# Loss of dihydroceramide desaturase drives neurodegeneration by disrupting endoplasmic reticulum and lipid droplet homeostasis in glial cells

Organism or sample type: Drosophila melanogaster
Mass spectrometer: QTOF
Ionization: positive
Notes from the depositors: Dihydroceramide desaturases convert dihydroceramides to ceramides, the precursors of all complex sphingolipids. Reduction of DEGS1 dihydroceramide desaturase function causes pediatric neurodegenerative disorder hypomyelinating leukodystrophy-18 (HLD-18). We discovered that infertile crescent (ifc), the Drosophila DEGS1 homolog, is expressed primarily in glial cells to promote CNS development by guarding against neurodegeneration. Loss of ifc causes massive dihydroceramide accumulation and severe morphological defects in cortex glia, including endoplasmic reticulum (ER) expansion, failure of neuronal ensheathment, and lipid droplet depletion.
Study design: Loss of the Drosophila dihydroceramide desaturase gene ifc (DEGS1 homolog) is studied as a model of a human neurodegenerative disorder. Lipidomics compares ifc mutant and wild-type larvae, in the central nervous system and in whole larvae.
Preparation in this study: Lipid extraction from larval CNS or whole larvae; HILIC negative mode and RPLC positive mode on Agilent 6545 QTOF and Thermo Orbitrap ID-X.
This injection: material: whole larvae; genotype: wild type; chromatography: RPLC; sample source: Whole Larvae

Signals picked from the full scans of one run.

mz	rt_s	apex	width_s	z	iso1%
368.426	35	1.0e5	1	1	25
130.109	36	2.0e4	43	-	-
201.102	36	2.3e4	7	1	17
116.144	37	1.2e5	43	-	-
200.094	37	1.6e4	8	-	-
130.159	39	1.3e4	41	-	-
102.128	39	2.8e6	42	-	-
103.131	41	1.8e5	41	1	3
102.177	43	1.5e5	25	-	-
88.112	44	4.7e5	42	-	-
103.955	48	1.4e4	30	-	-
89.115	49	2.8e4	35	-	-
141.113	50	2.2e4	32	-	-
198.953	62	1.1e4	40	-	-
1053.760	62	1.3e4	5	1	42
1053.687	62	1.2e4	5	-	-
1053.616	63	1.2e4	6	-	-
983.443	63	1.1e4	6	-	-
1260.644	63	1.0e4	9	-	-
983.508	63	1.1e4	6	1	42
983.376	63	1.1e4	5	1	19
1260.554	64	1.2e4	7	-	-
352.935	64	1.5e4	39	-	-
1530.656	67	1.0e4	6	-	-
1182.761	68	1.2e4	6	-	-
1182.904	68	1.1e4	5	-	-
1162.184	68	1.0e4	9	-	-
1184.240	68	1.0e4	5	-	-
176.971	69	3.9e4	42	-	-
1098.576	69	1.1e4	6	1	25
1098.719	69	1.0e4	5	-	-
1098.433	69	1.0e4	6	1	30
1214.774	70	1.5e4	6	-	-
1210.577	70	4.0e4	6	1	18
1214.974	70	1.9e4	6	1	16
1215.174	70	1.7e4	6	-	-
1517.225	70	1.4e4	7	1	75
1517.725	70	1.1e4	7	2	98
1214.575	70	1.0e4	6	1	94
1210.778	71	3.7e4	6	1	9
1210.377	71	3.2e4	6	1	36
1210.978	71	2.9e4	6	-	-
1210.176	71	1.8e4	7	1	100
1215.374	71	1.2e4	6	-	-
1516.974	71	1.2e4	6	2	105
1219.370	71	1.1e4	6	-	-
1253.238	72	1.1e4	6	-	-
1253.038	72	1.4e4	5	-	-
1044.032	72	1.2e4	6	3	136
1252.637	72	1.2e4	6	-	-
1252.837	73	1.4e4	6	-	-
204.087	76	1.8e4	3	-	-
138.055	76	1.1e4	2	-	-
968.961	77	6.6e4	5	2	97
608.089	77	4.1e4	3	1	21
646.311	77	2.0e4	5	3	94
186.077	77	1.3e4	2	-	-
768.123	77	1.2e4	4	1	31
464.082	77	3.5e4	3	1	20
485.359	77	1.8e4	4	1	30
869.129	78	1.5e4	2	1	28
243.184	78	1.0e4	3	2	38
664.117	78	1.4e5	4	1	24
384.773	78	1.6e4	3	2	47
375.225	79	3.3e4	3	1	19
428.037	79	2.5e4	3	1	16
159.161	79	2.3e4	5	1	11
335.074	79	2.0e4	3	1	12
489.115	79	1.9e4	3	1	17
332.563	79	1.9e4	3	2	28
369.250	79	1.3e4	4	1	23
542.069	79	1.2e4	3	1	24
262.048	79	7.0e5	3	1	10
348.071	79	3.2e5	3	1	14
216.043	79	2.2e5	3	1	9
523.088	79	8.0e4	2	1	20
522.078	79	5.1e4	2	-	-
136.063	79	4.6e4	3	-	-
199.016	79	3.4e4	3	1	9
246.181	79	3.2e4	4	1	16
245.021	79	2.0e4	3	-	-
291.131	79	1.8e4	3	1	14
434.062	79	1.5e4	2	-	-
118.065	79	1.3e4	2	-	-
276.120	79	1.2e4	2	-	-
1124.027	79	1.1e4	3	2	150
258.111	80	1.7e5	2	1	9
308.092	80	1.0e5	2	1	11
189.160	80	8.1e4	3	1	11
309.166	80	7.2e4	3	1	15
98.984	80	5.2e4	2	-	-
266.160	80	5.0e4	3	1	13
260.197	80	2.6e4	3	1	15
127.039	80	1.9e4	3	-	-
219.134	80	1.6e4	2	-	-
276.156	80	1.6e4	2	-	-
243.027	80	1.5e4	3	-	-
225.016	80	1.3e4	3	-	-
522.203	80	1.1e4	2	-	-
361.174	80	1.1e4	2	-	-
184.074	80	1.1e6	2	1	5
175.143	80	5.4e5	2	1	8
217.130	80	1.0e5	2	-	-
123.055	80	9.9e4	3	1	7
84.081	80	9.6e4	3	1	7
130.091	80	6.2e4	3	1	6
161.129	80	4.8e4	3	-	-
255.098	80	4.8e4	3	1	13
203.149	80	4.6e4	3	-	-
125.000	80	4.2e4	2	-	-
283.019	80	3.0e4	3	-	-
130.121	80	2.0e4	3	-	-
158.092	80	1.8e4	3	-	-
604.164	80	1.7e4	2	1	28
170.093	80	1.6e4	2	-	-
80.974	80	1.1e4	2	-	-
205.154	80	1.1e4	3	-	-
175.120	81	1.2e6	3	1	7
162.113	81	5.7e5	4	1	7
284.030	81	8.2e4	3	1	10
358.186	81	4.1e4	2	-	-
188.176	81	2.6e4	3	-	-
527.158	81	2.6e4	4	1	22
265.112	81	2.3e4	3	-	-
330.073	81	1.3e4	3	-	-
195.003	81	1.0e4	4	-	-
548.172	81	7.0e4	2	1	19
360.149	81	4.2e4	10	-	-
280.092	81	3.1e4	2	1	11
306.012	81	2.4e4	3	1	11
146.117	81	2.3e4	5	-	-
122.071	81	2.2e4	3	-	-
146.982	81	2.0e4	4	-	-
238.045	81	1.6e4	4	1	7
103.039	81	1.3e4	5	-	-
104.107	82	2.5e6	4	1	5
206.056	82	1.8e5	4	1	6
197.101	82	2.5e4	3	-	-
228.037	82	1.6e4	3	-	-
433.093	82	1.5e4	4	1	15
365.106	83	8.8e5	5	1	13
204.123	83	1.9e5	9	1	10
423.064	83	3.1e4	3	1	13
85.028	83	2.8e4	11	-	-
191.040	83	1.9e4	5	-	-
147.075	83	1.9e4	10	-	-
222.028	84	6.0e4	11	1	6
169.058	84	2.7e4	6	1	7
439.038	84	2.3e4	4	1	16
130.049	84	5.8e4	10	-	-
207.013	84	1.0e4	5	-	-
381.079	85	2.3e5	5	1	11
84.044	85	4.1e4	9	-	-
226.044	85	2.4e4	4	1	10
291.069	85	1.6e4	6	-	-
242.017	85	1.6e4	5	1	13
160.033	85	1.2e4	5	1	8
102.054	86	1.2e4	9	-	-
380.130	86	1.1e4	5	-	-
182.080	87	1.1e5	6	1	11
136.074	87	8.8e4	6	1	11
165.053	87	7.9e4	6	1	11
123.044	87	3.4e4	4	1	10
95.048	87	1.1e4	5	-	-
116.069	87	6.4e5	7	1	6
307.042	87	6.7e4	5	1	11
241.153	87	3.0e4	9	1	17
396.104	87	2.6e4	5	1	21
119.048	87	1.7e4	9	-	-
147.043	87	1.0e4	7	-	-
137.044	88	2.6e4	3	-	-
118.084	88	1.9e4	7	1	8
389.110	88	1.6e4	5	1	22
86.095	89	2.1e5	4	1	5
120.079	89	1.6e5	4	1	10
132.100	89	9.6e4	4	1	9
166.085	89	7.8e4	4	1	11
103.053	89	2.6e4	5	-	-
188.069	89	2.4e4	7	1	17
77.037	89	1.4e4	6	1	9
205.096	89	1.4e4	4	1	16
147.111	89	3.8e4	10	1	10
321.130	89	1.6e4	4	1	14
107.048	89	1.0e4	4	-	-
277.104	90	4.9e4	4	1	11
220.117	90	3.4e4	4	1	11
242.099	90	2.7e4	4	1	11
258.073	90	2.1e4	4	1	18
261.130	90	1.7e4	4	-	-
194.031	90	1.1e4	11	-	-
188.174	90	3.7e4	12	1	13
233.078	90	3.1e4	4	1	12
195.121	90	2.7e4	8	-	-
217.104	90	2.5e4	4	1	13
239.147	90	1.9e4	8	1	15
137.057	91	5.6e4	9	-	-
123.052	91	2.9e4	7	-	-
91.052	91	2.4e4	12	-	-
178.057	91	2.2e4	13	1	9
124.039	91	1.2e4	3	-	-
196.095	91	8.8e4	8	-	-
146.026	91	1.7e4	4	-	-
234.052	91	1.4e4	6	-	-
110.070	92	2.3e5	18	1	6
83.059	92	2.3e4	20	-	-
95.059	92	1.2e4	22	1	12
156.076	93	3.1e5	18	1	7
93.043	93	1.1e4	14	-	-
154.084	95	1.6e4	8	-	-
301.117	96	2.5e4	6	1	14
121.060	96	1.1e4	4	-	-
317.091	96	4.9e4	8	1	14
215.123	98	1.8e5	7	1	10
231.097	98	1.0e5	7	1	9
59.047	98	2.6e4	8	-	-
117.089	98	2.1e4	8	-	-
193.141	99	7.0e4	7	1	11
114.090	99	1.4e4	7	-	-
150.111	99	3.1e4	11	-	-
298.187	102	1.5e4	22	1	19
273.168	103	3.5e4	4	1	14
251.185	103	2.1e4	4	1	17
289.141	104	1.3e4	4	1	19
314.233	106	2.1e4	4	1	23
309.227	107	1.5e4	4	1	25
331.209	107	1.1e4	4	1	22
285.110	111	1.8e4	4	1	11
113.060	111	4.4e4	5	1	7
247.154	111	3.9e4	4	1	15
269.136	111	3.1e4	4	1	14
103.131	113	1.5e5	29	-	-
316.249	113	3.6e4	4	1	21
141.113	116	1.7e4	28	-	-
360.275	116	3.4e4	4	1	20
102.127	118	2.3e6	30	-	-
88.112	119	3.8e5	30	-	-
336.229	120	1.3e5	4	1	19
224.201	120	8.9e4	4	1	18
242.212	121	1.7e4	4	1	18
116.143	121	9.9e4	31	-	-
176.971	123	2.0e4	31	-	-
342.262	123	3.5e4	4	1	26
404.204	124	1.4e5	4	1	22
425.134	124	7.4e4	4	1	26
445.231	124	3.2e4	5	-	-
502.241	124	1.5e4	4	1	31
387.178	124	1.6e5	4	1	24
488.298	124	8.3e4	4	1	31
474.283	124	4.8e4	4	1	40
431.215	124	4.0e4	4	1	27
460.267	124	2.2e4	4	1	29
446.243	124	1.0e4	4	1	24
105.068	125	1.9e4	4	-	-
267.121	125	1.3e4	4	1	24
226.216	127	3.7e4	4	1	18
184.073	127	1.3e4	22	-	-
244.227	127	3.8e4	4	1	19
386.290	131	2.6e4	8	1	23
362.244	131	9.9e4	5	1	23
350.244	134	4.9e4	6	1	22
338.244	134	4.7e4	4	1	24
238.217	135	1.3e4	4	-	-
246.243	136	2.0e4	4	1	15
583.255	136	1.5e4	4	1	41
318.192	138	9.0e4	4	1	16
113.060	138	8.9e4	5	1	7
301.165	138	2.6e4	4	1	17
323.147	138	2.1e4	5	1	18
130.049	138	2.0e4	22	1	9
344.280	140	1.4e5	4	1	20
432.238	141	6.5e4	4	1	25
459.249	141	1.4e4	4	1	34
415.212	142	6.7e4	4	1	28
516.332	142	5.0e4	4	1	34
502.316	142	3.3e4	4	1	33
453.167	142	2.0e4	5	1	25
488.301	142	1.4e4	4	1	31
84.044	143	1.4e4	22	-	-
301.285	144	1.1e4	4	1	21
343.296	144	1.7e4	4	-	-
352.260	146	3.6e4	5	1	20
388.306	147	6.1e4	6	1	24
358.296	153	1.3e4	5	1	20
364.261	154	4.9e6	6	1	21
386.242	154	3.0e4	4	1	21
727.511	154	1.6e4	3	1	43
402.216	154	1.4e4	4	-	-
750.445	155	2.0e4	4	1	43
219.188	155	1.5e4	5	1	16
316.212	156	4.0e4	5	1	18
252.232	156	1.4e4	6	1	20
415.212	157	1.4e4	9	1	29
516.332	158	1.1e4	6	1	41
370.296	160	1.8e5	5	1	20
414.322	161	2.5e4	8	1	30
304.300	161	1.6e4	4	1	24
358.296	163	3.1e4	5	1	25
121.051	164	3.2e4	509	-	-
390.276	166	2.1e4	5	1	26
175.119	166	1.9e4	25	-	-
466.293	169	1.7e4	5	1	27
378.276	177	7.4e4	8	1	24
342.228	182	9.4e4	5	1	22
366.275	182	7.0e4	5	1	22
364.210	182	1.7e4	4	1	23
330.228	183	2.1e4	5	1	20
443.348	183	1.2e4	6	1	30
394.199	184	5.0e4	5	1	21
400.281	184	2.3e4	5	1	28
733.461	184	1.8e4	3	1	42
356.244	184	2.0e5	5	1	20
378.226	184	8.8e4	5	1	20
457.364	184	3.5e4	5	1	28
471.307	184	1.1e4	5	1	29
274.274	185	2.2e4	5	1	18
313.321	187	1.0e4	5	1	24
422.327	189	1.1e4	5	1	30
457.364	192	5.3e4	8	1	31
468.309	192	2.0e4	5	1	29
471.307	192	1.7e4	6	1	29
452.322	192	3.4e4	5	1	26
429.367	192	1.1e4	6	1	27
400.281	193	4.4e4	6	1	26
130.050	193	2.2e4	7	1	7
356.244	193	1.2e6	4	1	21
378.226	193	3.5e5	5	1	21
733.462	193	2.8e5	4	1	40
394.200	193	1.4e5	5	1	20
148.060	193	2.9e4	5	1	7
84.044	193	2.8e4	5	1	10
711.479	193	1.2e4	4	1	42
102.055	193	1.1e4	5	-	-
372.312	194	1.5e6	5	1	21
443.348	194	1.6e4	8	1	31
429.332	194	1.3e4	8	-	-
597.303	194	1.3e4	5	1	31
337.274	194	1.2e4	5	1	27
329.317	200	1.6e4	6	1	23
371.327	201	2.2e4	5	-	-
392.291	201	3.5e4	5	1	26
103.955	202	1.2e4	208	-	-
102.177	204	1.3e5	4	-	-
416.337	206	2.7e4	5	1	27
380.291	206	4.6e4	6	1	25
468.309	207	2.3e5	5	1	23
494.325	211	1.2e5	5	1	25
398.328	213	6.4e5	5	1	25
176.971	218	2.6e4	312	-	-
426.262	219	1.8e4	5	1	23
344.244	222	8.0e4	5	1	20
366.225	222	1.8e4	5	1	24
494.326	228	4.3e5	6	1	26
442.353	232	1.5e4	6	1	29
332.331	232	1.2e4	6	1	25
386.327	237	1.3e4	6	1	27
358.259	237	9.0e4	5	1	20
380.241	237	4.7e4	6	1	23
459.379	237	2.0e4	6	1	26
520.340	238	9.8e4	5	1	29
396.215	238	1.8e4	6	1	25
424.343	240	1.7e5	5	1	26
452.277	240	4.0e4	6	1	25
141.113	245	2.0e4	534	-	-
488.358	245	1.0e4	5	1	24
102.177	249	1.3e5	13	-	-
339.290	255	1.0e4	7	1	30
520.340	256	1.6e5	5	1	28
395.277	261	1.3e4	6	1	26
384.275	264	2.6e4	6	1	24
406.257	264	1.6e4	5	1	27
478.293	270	1.8e4	6	1	24
810.557	272	1.0e4	7	1	49
284.332	273	5.5e4	7	1	19
766.531	277	1.8e4	7	1	44
400.342	277	1.1e4	7	-	-
722.505	281	2.5e4	7	1	40
678.479	287	3.1e4	7	1	37
496.340	287	1.5e4	6	1	27
457.400	290	4.7e4	7	1	29
400.343	290	1.0e6	6	1	25
634.452	292	3.3e4	7	1	39
590.426	297	2.9e4	7	1	35
399.358	302	1.1e4	6	-	-
546.400	303	2.2e4	7	1	32
502.374	309	1.4e4	7	1	34
496.341	313	2.8e5	6	1	24
522.356	315	7.4e4	6	1	26
426.359	317	5.1e5	7	1	28
454.293	330	6.3e4	6	1	23
480.309	334	2.1e4	6	-	-
522.356	340	1.1e5	6	1	29
480.309	358	5.7e4	6	1	28
543.343	362	3.5e4	6	-	-
544.359	362	2.7e4	6	1	32
502.318	363	4.8e5	6	1	31
485.291	363	2.2e5	6	1	31
586.411	363	2.1e5	6	1	36
572.395	363	1.2e5	6	1	36
529.327	363	9.0e4	6	1	32
558.379	363	5.6e4	6	1	40
